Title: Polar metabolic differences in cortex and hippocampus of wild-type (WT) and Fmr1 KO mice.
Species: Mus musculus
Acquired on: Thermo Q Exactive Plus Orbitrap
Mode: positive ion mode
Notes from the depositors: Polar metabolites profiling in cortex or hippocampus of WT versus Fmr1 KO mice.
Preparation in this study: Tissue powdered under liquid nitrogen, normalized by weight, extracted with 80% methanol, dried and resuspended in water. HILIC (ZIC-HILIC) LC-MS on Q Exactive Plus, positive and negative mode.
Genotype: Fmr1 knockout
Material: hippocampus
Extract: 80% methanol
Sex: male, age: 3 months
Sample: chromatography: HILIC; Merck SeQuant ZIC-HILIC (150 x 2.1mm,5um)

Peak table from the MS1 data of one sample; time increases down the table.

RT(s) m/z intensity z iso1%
572 330.129 3.9e5 - -
572 631.092 3.3e5 - -
572 843.644 3.2e5 - -
572 843.531 2.9e5 - -
572 142.021 2.6e5 - -
572 384.115 2.3e5 - -
572 187.071 2.2e5 - -
572 948.787 1.8e5 - -
572 308.072 1.5e5 - -
574 164.008 5.4e5 - -
574 843.367 4.5e5 - -
574 759.381 2.5e5 - -
574 593.059 2.4e5 - -
574 893.035 2.3e5 - -
574 892.742 2.2e5 - -
574 142.031 2.1e5 - -
574 138.043 2.0e5 - -
575 424.064 9.5e5 - -
575 759.082 4.4e5 - -
575 827.755 3.2e5 - -
575 565.084 2.3e5 - -
575 305.027 2.1e5 - -
575 261.119 1.7e5 - -
577 235.092 8.2e5 - -
577 241.049 5.2e5 - -
577 592.934 3.5e5 - -
577 299.970 2.3e5 - -
577 954.910 1.7e5 - -
577 230.102 1.7e5 - -
578 338.076 1.0e6 - -
578 176.962 6.8e5 - -
578 384.150 6.2e5 - -
578 843.700 2.6e5 - -
578 308.110 1.4e5 - -
578 130.032 1.4e5 - -
578 143.024 1.2e5 - -
579 217.082 4.9e5 - -
579 372.045 4.4e5 - -
579 379.936 1.9e5 - -
581 465.078 5.4e5 - -
